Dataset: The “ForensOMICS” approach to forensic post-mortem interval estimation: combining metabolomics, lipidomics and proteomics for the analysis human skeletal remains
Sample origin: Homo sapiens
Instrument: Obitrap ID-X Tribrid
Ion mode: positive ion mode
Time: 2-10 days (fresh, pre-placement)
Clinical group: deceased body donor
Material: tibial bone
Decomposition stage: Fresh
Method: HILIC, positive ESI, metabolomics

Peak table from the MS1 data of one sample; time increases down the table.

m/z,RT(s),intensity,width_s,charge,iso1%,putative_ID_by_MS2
597.7491,135,4.4e6,7,3,114,
242.2833,135,5.9e5,3,1,24,C16H36N+
284.3301,135,5.5e5,3,1,23,C19H42N+
505.3156,135,4.4e5,5,2,53,
636.4435,136,8.5e6,3,3,90,
945.6482,136,6.6e6,2,2,100,
651.1189,136,5.8e6,4,3,121,
612.4244,136,5.7e6,3,3,101,
909.6197,136,5.4e6,2,2,91,
887.6064,136,4.9e6,2,2,92,
967.6613,136,4.7e6,2,2,98,
627.1000,136,3.3e6,7,3,98,
666.1290,136,3.1e6,7,3,69,
931.6326,136,2.9e6,3,2,92,
989.6749,136,1.7e6,7,2,110,
256.2989,136,1.4e6,3,1,17,Trimethyltetradecylammonium; C17H38N [M]+
615.4530,136,1.2e6,3,1,39,
681.9938,136,1.2e6,2,-,-,
925.1396,136,9.3e5,3,-,-,
770.0457,136,9.0e5,2,-,-,
130.1584,136,9.0e5,4,-,-,
813.5700,136,8.4e5,2,-,-,
637.9675,136,8.2e5,3,1,20,
549.4140,136,7.5e5,3,2,69,
601.4376,136,6.8e5,2,-,-,
777.5413,136,5.4e5,2,-,-,
645.9654,136,5.0e5,3,-,-,
527.3283,136,4.9e5,3,2,54,
712.0042,136,4.9e5,4,-,-,
904.6897,136,4.9e5,2,1,37,
432.2794,136,4.8e5,3,1,28,
476.3053,136,4.8e5,3,1,26,
623.9519,136,4.7e5,2,-,-,
520.3310,136,4.2e5,2,-,-,
535.3982,136,4.0e5,3,1,23,
748.5341,136,3.9e5,3,-,-,
557.9132,136,3.9e5,3,-,-,
732.5077,136,3.7e5,2,2,71,
836.5852,136,3.7e5,2,-,-,
130.1584,138,6.3e5,2,-,-,
173.4627,138,5.3e5,2,-,-,
665.7946,140,3.4e6,7,1,24,
114.0909,140,1.0e6,5,1,7,C6H12NO+
680.4701,140,3.4e6,3,3,97,
641.7754,140,2.9e6,5,3,100,
695.1453,140,2.1e6,5,3,126,
656.4510,140,1.8e6,6,3,114,
953.6462,140,1.4e6,4,2,106,
975.6594,140,1.0e6,6,2,104,
290.2469,140,3.8e5,3,1,26,C19H32NO+
409.3054,143,6.3e5,5,1,23,
709.8205,143,1.9e6,4,3,113,
671.1263,143,1.7e6,5,3,106,
230.2471,143,1.5e6,3,1,12,
200.2366,143,1.4e6,3,1,13,
724.4960,143,1.4e6,4,3,107,
685.8014,143,1.3e6,5,3,124,
997.6722,143,9.6e5,4,2,115,
696.1482,143,6.2e5,6,-,-,
214.2522,143,4.3e5,3,-,-,
700.8114,144,8.5e5,5,-,-,
388.2537,144,4.4e5,14,-,-,
700.4768,146,8.2e5,5,-,-,
383.2900,146,7.8e5,5,1,31,C21H39N2O4+
739.1714,146,5.7e5,5,3,121,
701.1457,146,6.4e5,5,-,-,
715.1523,146,5.7e5,5,3,96,
126.0544,148,5.4e5,24,-,-,C6H8NO2+
296.1693,150,6.0e5,4,1,13,
438.3316,154,6.8e5,3,1,20,
412.3161,155,6.0e5,3,1,21,
429.3312,155,5.3e5,3,1,27,C23H45N2O5+
407.2896,156,4.3e5,3,1,21,FA 18:3 amide of glutamine; C23H38N2O4 [M+H]+
144.9816,156,6.9e5,4,-,-,
430.3879,157,4.2e5,4,1,29,C25H52NO4+
334.2365,157,4.1e5,3,-,-,C20H32NO3+
286.1387,158,4.0e5,4,-,-,C12H20N3O5+
195.1220,158,2.1e7,3,1,9,
432.2792,158,1.5e7,3,1,18,C18H42NO10+
388.2536,158,1.4e7,3,1,16,C16H38NO9+
476.3051,158,1.3e7,3,1,23,
520.3309,158,1.2e7,2,1,26,undecaethylene glycol; C22H46O12 [M+NH4]+
239.1480,158,1.2e7,2,1,10,
344.2270,158,1.1e7,3,1,17,
564.3568,158,8.3e6,2,1,26,
283.1741,158,8.1e6,3,1,11,
608.3831,158,6.1e6,2,1,30,C26H58NO14+
327.2002,158,5.0e6,3,1,16,
300.2006,158,4.3e6,3,1,13,
652.4091,158,4.2e6,2,1,28,
217.1038,158,3.7e6,2,1,9,
696.4351,158,2.7e6,2,1,32,
371.2270,158,2.0e6,3,1,12,
133.0854,158,2.0e6,2,-,-,
530.1821,158,1.7e6,2,1,24,
160.1690,158,1.7e6,3,1,9,C9H22NO+
240.1796,158,1.5e6,3,1,10,
393.2090,158,1.3e6,3,1,11,
305.1560,158,1.3e6,2,-,-,
349.1824,158,1.3e6,2,1,14,
594.1437,158,1.2e6,2,1,24,
177.1115,158,1.1e6,2,1,4,
726.0200,158,1.1e6,2,-,-,
769.5443,158,9.9e5,2,-,-,
284.2057,158,9.6e5,2,-,-,
408.1680,158,9.1e5,2,-,-,
437.2346,158,9.0e5,3,1,24,
261.1299,158,8.9e5,2,-,-,
139.1350,158,8.8e5,2,-,-,
385.3784,158,8.6e5,4,1,29,
402.3569,158,7.9e5,4,1,21,C23H48NO4+
579.4242,158,7.2e5,2,-,-,
667.9784,158,7.0e5,2,-,-,
623.4502,158,6.9e5,3,2,66,
329.3151,158,6.9e5,2,-,-,
415.2530,158,6.5e5,3,1,16,
481.2606,158,6.4e5,3,1,24,
689.9913,158,6.1e5,2,-,-,
581.1484,158,6.0e5,2,-,-,
294.1049,158,6.0e5,2,-,-,
328.2319,158,5.5e5,3,-,-,
256.1745,158,4.8e5,2,-,-,
583.1462,158,4.6e5,2,-,-,
752.1867,158,4.3e5,2,-,-,
357.3466,158,4.0e5,4,-,-,C21H45N2O2+
306.2417,158,3.9e5,3,-,-,C19H32NO2+
665.9181,158,3.9e5,3,-,-,
740.4613,159,1.0e6,4,1,43,
308.2209,159,5.7e5,2,1,23,C18H30NO3+
379.2482,159,4.5e5,4,-,-,
130.1586,161,6.5e6,3,1,7,
467.2999,161,2.1e6,3,2,52,
445.2871,161,1.8e6,3,2,44,
423.2742,161,1.4e6,4,2,51,
401.2611,161,9.8e5,5,2,42,
648.3780,161,9.6e5,3,1,19,C28H58NO15+
604.3520,161,8.7e5,3,1,30,C26H54NO14+
560.3258,161,8.4e5,3,1,21,C24H50NO13+
245.0694,161,6.9e5,3,-,-,C8H13N4O3S+
784.4872,161,6.5e5,5,-,-,
828.5131,161,6.4e5,3,1,37,
516.2998,161,5.7e5,3,1,28,
301.2839,161,5.2e5,2,-,-,
392.7480,161,3.8e5,4,2,37,
872.5393,161,3.8e5,3,1,46,
489.3131,162,1.9e6,4,2,48,
692.4040,162,5.8e5,4,1,37,
188.2003,162,2.2e6,3,1,12,C11H26NO+
736.4303,162,4.3e5,4,1,32,
173.0779,163,3.5e6,3,1,5,
151.0960,163,2.2e6,4,1,7,
511.3259,163,1.5e6,4,2,55,
533.3389,163,1.8e6,4,2,56,
555.3518,164,1.7e6,4,2,57,
577.3649,165,1.8e6,5,2,58,
599.3780,165,1.8e6,5,2,59,
245.0695,166,1.2e6,4,1,8,
621.3910,167,2.0e6,5,2,63,
643.4041,168,2.2e6,5,2,66,
227.1747,168,5.1e5,4,1,13,C12H23N2O2+
687.4300,169,2.6e6,6,2,68,
665.4174,169,2.5e6,5,2,65,
464.2983,169,9.0e5,5,3,66,
206.1380,169,7.5e5,5,1,10,Dexpanthenol; C9H19NO4 [M+H]+
121.0391,169,2.1e6,5,-,-,C6H5N2O+
709.9449,169,1.8e6,6,-,-,
478.9736,169,1.3e6,6,3,74,
139.0497,169,9.9e5,4,1,8,C6H7N2O2+
479.6423,172,5.1e5,6,-,-,
522.9992,172,3.8e6,3,3,81,
775.4819,172,3.4e6,3,2,70,
508.3240,172,3.2e6,4,3,76,
731.4563,172,3.1e6,5,2,75,
753.4688,172,3.1e6,4,2,86,
537.6746,172,3.0e6,4,3,77,
709.4432,172,2.7e6,6,1,28,
493.6490,172,2.5e6,5,3,55,
797.4948,172,2.2e6,4,2,93,
204.1222,172,5.1e5,3,-,-,C9H18NO4+
638.4691,172,4.4e5,4,-,-,
552.3499,174,2.7e6,5,3,79,
567.0252,174,1.9e6,6,3,76,
819.5079,174,1.7e6,5,2,86,
841.5208,174,1.2e6,7,-,-,
231.0967,174,1.1e6,3,1,11,C9H15N2O5+
126.0545,174,5.4e5,13,1,9,C6H8NO2+
253.0786,175,1.3e6,4,1,13,C9H14N2NaO5+
581.7007,176,1.5e6,6,3,77,
842.0225,176,7.9e5,7,2,53,
863.5339,176,6.6e5,6,2,101,
327.2267,176,3.8e5,4,1,16,
596.3761,176,1.1e6,5,3,98,
886.0491,176,5.3e5,5,-,-,
124.0388,177,5.9e5,5,1,8,C6H6NO2+
611.0515,178,9.2e5,6,3,98,
625.7268,178,7.9e5,6,3,71,
885.5472,178,5.5e5,5,-,-,
640.4023,178,4.6e5,6,3,100,
145.0966,182,6.9e6,4,1,7,
127.0860,182,9.8e5,3,1,7,
